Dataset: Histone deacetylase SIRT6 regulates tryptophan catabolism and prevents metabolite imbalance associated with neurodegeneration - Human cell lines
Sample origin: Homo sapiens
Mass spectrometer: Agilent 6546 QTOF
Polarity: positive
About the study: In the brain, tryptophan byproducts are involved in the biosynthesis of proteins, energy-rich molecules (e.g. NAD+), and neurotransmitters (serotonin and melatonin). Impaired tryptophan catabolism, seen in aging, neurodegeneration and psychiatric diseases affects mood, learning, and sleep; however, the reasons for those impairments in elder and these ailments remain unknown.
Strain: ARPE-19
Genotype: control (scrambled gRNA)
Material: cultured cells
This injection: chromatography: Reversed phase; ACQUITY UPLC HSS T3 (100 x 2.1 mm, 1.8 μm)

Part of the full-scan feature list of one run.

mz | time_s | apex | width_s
634.052 | 126 | 1.4e5 | 5
189.073 | 126 | 7.5e4 | 5
656.034 | 126 | 6.6e4 | 5
250.085 | 126 | 4.7e4 | 5
194.048 | 126 | 3.7e4 | 6
427.158 | 126 | 3.5e4 | 4
181.070 | 126 | 3.5e4 | 20
245.112 | 126 | 2.9e4 | 5
151.035 | 126 | 2.7e4 | 10
620.934 | 126 | 2.4e4 | 5
248.076 | 126 | 2.1e4 | 6
527.954 | 126 | 2.0e4 | 9
505.972 | 126 | 1.9e4 | 14
114.060 | 126 | 1.8e4 | 13
147.113 | 126 | 1.7e4 | 13
164.070 | 127 | 1.5e5 | 5
590.088 | 127 | 1.0e5 | 6
218.055 | 127 | 7.7e4 | 5
178.992 | 127 | 7.7e4 | 5
130.602 | 127 | 5.0e4 | 5
260.196 | 127 | 5.0e4 | 6
152.070 | 127 | 4.4e4 | 5
291.106 | 127 | 4.1e4 | 4
188.128 | 127 | 2.9e4 | 5
482.190 | 127 | 1.9e4 | 5
324.058 | 127 | 1.7e4 | 10
157.011 | 129 | 1.2e5 | 6
724.052 | 129 | 5.8e4 | 5
286.139 | 129 | 1.8e4 | 8
542.067 | 130 | 9.9e4 | 5
705.075 | 130 | 7.5e4 | 5
564.048 | 130 | 6.3e4 | 5
343.552 | 130 | 5.7e4 | 5
189.123 | 131 | 1.5e5 | 9
186.112 | 131 | 1.3e5 | 4
196.100 | 131 | 1.2e5 | 5
130.086 | 131 | 1.1e5 | 6
356.184 | 131 | 9.1e4 | 5
162.076 | 131 | 8.8e4 | 6
119.083 | 131 | 6.2e4 | 6
360.083 | 132 | 1.5e5 | 11
228.097 | 132 | 9.1e4 | 5
158.117 | 132 | 8.7e4 | 8
288.202 | 132 | 5.2e4 | 10
280.138 | 132 | 4.0e4 | 5
300.120 | 132 | 1.9e4 | 5
104.053 | 134 | 1.5e5 | 5
309.134 | 134 | 1.4e5 | 5
405.208 | 134 | 1.4e5 | 6
168.065 | 134 | 1.3e5 | 5
176.055 | 134 | 1.1e5 | 10
179.048 | 134 | 1.1e5 | 6
293.134 | 134 | 9.5e4 | 5
247.140 | 134 | 7.9e4 | 6
282.119 | 134 | 6.4e4 | 6
202.180 | 134 | 4.6e4 | 5
308.337 | 134 | 4.6e4 | 6
439.155 | 134 | 4.4e4 | 6
148.042 | 134 | 4.3e4 | 5
139.050 | 134 | 3.2e4 | 5
526.180 | 134 | 2.9e4 | 5
950.251 | 134 | 2.9e4 | 5
308.354 | 134 | 2.7e4 | 5
160.108 | 134 | 2.7e4 | 6
123.044 | 134 | 2.7e4 | 6
375.197 | 134 | 2.7e4 | 6
308.378 | 134 | 2.4e4 | 5
178.053 | 134 | 2.0e4 | 6
420.196 | 134 | 1.9e4 | 5
375.223 | 134 | 1.9e4 | 5
194.084 | 134 | 1.7e4 | 5
435.207 | 134 | 1.7e4 | 5
290.080 | 134 | 1.7e4 | 5
286.248 | 134 | 1.7e4 | 5
320.090 | 135 | 1.6e5 | 6
284.098 | 135 | 1.5e5 | 8
136.075 | 135 | 1.4e5 | 6
612.180 | 135 | 1.3e5 | 6
269.087 | 135 | 1.2e5 | 6
215.139 | 135 | 1.2e5 | 6
262.128 | 135 | 1.0e5 | 8
278.124 | 135 | 9.8e4 | 6
183.113 | 135 | 8.1e4 | 6
576.170 | 135 | 8.0e4 | 5
357.128 | 135 | 7.8e4 | 5
175.107 | 135 | 7.5e4 | 6
503.150 | 135 | 6.6e4 | 6
268.103 | 135 | 6.5e4 | 6
591.181 | 135 | 6.4e4 | 5
311.123 | 135 | 6.3e4 | 5
246.144 | 135 | 5.9e4 | 11
627.173 | 135 | 5.8e4 | 6
192.102 | 135 | 5.1e4 | 6
363.154 | 135 | 4.9e4 | 5
227.139 | 135 | 4.3e4 | 6
450.161 | 135 | 4.2e4 | 5
233.149 | 135 | 4.2e4 | 8
385.128 | 135 | 4.1e4 | 6
260.160 | 135 | 3.9e4 | 8
366.132 | 135 | 3.5e4 | 6
308.307 | 135 | 3.5e4 | 5
430.229 | 135 | 3.3e4 | 5
208.063 | 135 | 3.3e4 | 8
183.094 | 135 | 3.1e4 | 6
486.170 | 135 | 2.7e4 | 5
233.059 | 135 | 2.6e4 | 5
234.097 | 135 | 2.5e4 | 5
308.319 | 135 | 2.5e4 | 5
56.049 | 135 | 2.4e4 | 6
297.057 | 135 | 2.4e4 | 8
373.207 | 135 | 2.4e4 | 5
322.106 | 135 | 2.3e4 | 6
344.090 | 135 | 2.1e4 | 5
290.134 | 135 | 2.0e4 | 8
296.072 | 135 | 1.8e4 | 5
422.175 | 135 | 1.7e4 | 8
321.165 | 136 | 1.2e5 | 5
651.141 | 136 | 1.1e5 | 8
436.191 | 136 | 8.9e4 | 5
653.129 | 136 | 7.6e4 | 6
491.156 | 136 | 6.9e4 | 8
709.176 | 136 | 6.8e4 | 6
305.097 | 136 | 6.5e4 | 8
190.071 | 136 | 5.6e4 | 8
313.175 | 136 | 5.1e4 | 5
350.191 | 136 | 4.5e4 | 5
634.162 | 136 | 4.3e4 | 5
324.128 | 136 | 3.3e4 | 5
293.170 | 136 | 3.3e4 | 5
420.179 | 136 | 2.9e4 | 8
402.093 | 137 | 1.4e5 | 6
659.136 | 137 | 1.3e5 | 6
401.213 | 137 | 1.0e5 | 6
546.189 | 137 | 1.0e5 | 9
322.076 | 137 | 9.9e4 | 9
327.079 | 137 | 8.2e4 | 8
294.154 | 137 | 7.4e4 | 8
964.204 | 137 | 5.7e4 | 5
180.101 | 137 | 5.3e4 | 6
651.113 | 137 | 5.3e4 | 8
212.053 | 137 | 5.0e4 | 8
966.217 | 137 | 4.9e4 | 6
488.234 | 137 | 4.2e4 | 5
364.116 | 137 | 4.0e4 | 8
308.583 | 137 | 4.0e4 | 9
241.079 | 137 | 3.8e4 | 9
360.032 | 137 | 3.4e4 | 8
458.229 | 137 | 3.1e4 | 6
815.085 | 137 | 3.0e4 | 11
184.058 | 137 | 2.8e4 | 9
986.187 | 137 | 2.4e4 | 8
361.086 | 137 | 2.2e4 | 13
492.124 | 137 | 1.7e4 | 8
215.016 | 139 | 1.6e5 | 9
657.121 | 139 | 9.5e4 | 8
204.063 | 139 | 7.6e4 | 13
681.118 | 139 | 7.0e4 | 6
859.048 | 139 | 6.1e4 | 10
837.066 | 139 | 5.9e4 | 10
679.103 | 139 | 4.3e4 | 9
499.114 | 139 | 3.6e4 | 5
768.079 | 139 | 3.6e4 | 9
746.096 | 139 | 3.3e4 | 8
129.052 | 139 | 2.9e4 | 9
513.138 | 139 | 2.9e4 | 10
270.144 | 139 | 2.8e4 | 10
673.122 | 139 | 2.6e4 | 5
568.170 | 139 | 2.3e4 | 10
172.040 | 139 | 2.3e4 | 11
703.100 | 139 | 2.1e4 | 8
291.069 | 139 | 2.0e4 | 9
544.080 | 139 | 1.9e4 | 5
612.127 | 139 | 1.8e4 | 5
284.160 | 139 | 1.7e4 | 9
351.040 | 140 | 1.3e5 | 13
686.097 | 140 | 1.1e5 | 14
374.036 | 140 | 1.1e5 | 13
225.069 | 140 | 1.0e5 | 4
138.052 | 140 | 9.3e4 | 45
214.068 | 140 | 7.9e4 | 4
258.037 | 140 | 7.7e4 | 5
135.003 | 140 | 7.2e4 | 8
233.113 | 140 | 6.9e4 | 16
332.561 | 140 | 6.9e4 | 5
368.028 | 140 | 6.2e4 | 8
185.042 | 140 | 5.3e4 | 5
310.176 | 140 | 5.1e4 | 9
280.091 | 140 | 4.9e4 | 16
366.040 | 140 | 3.6e4 | 14
192.086 | 140 | 3.6e4 | 5
220.019 | 140 | 3.0e4 | 14
881.030 | 140 | 2.9e4 | 13
390.010 | 140 | 2.6e4 | 15
236.998 | 140 | 2.6e4 | 16
146.117 | 140 | 2.3e4 | 8
450.019 | 140 | 2.2e4 | 16
255.095 | 140 | 2.2e4 | 9
174.013 | 140 | 2.2e4 | 6
226.044 | 140 | 2.2e4 | 8
143.031 | 140 | 1.7e4 | 40
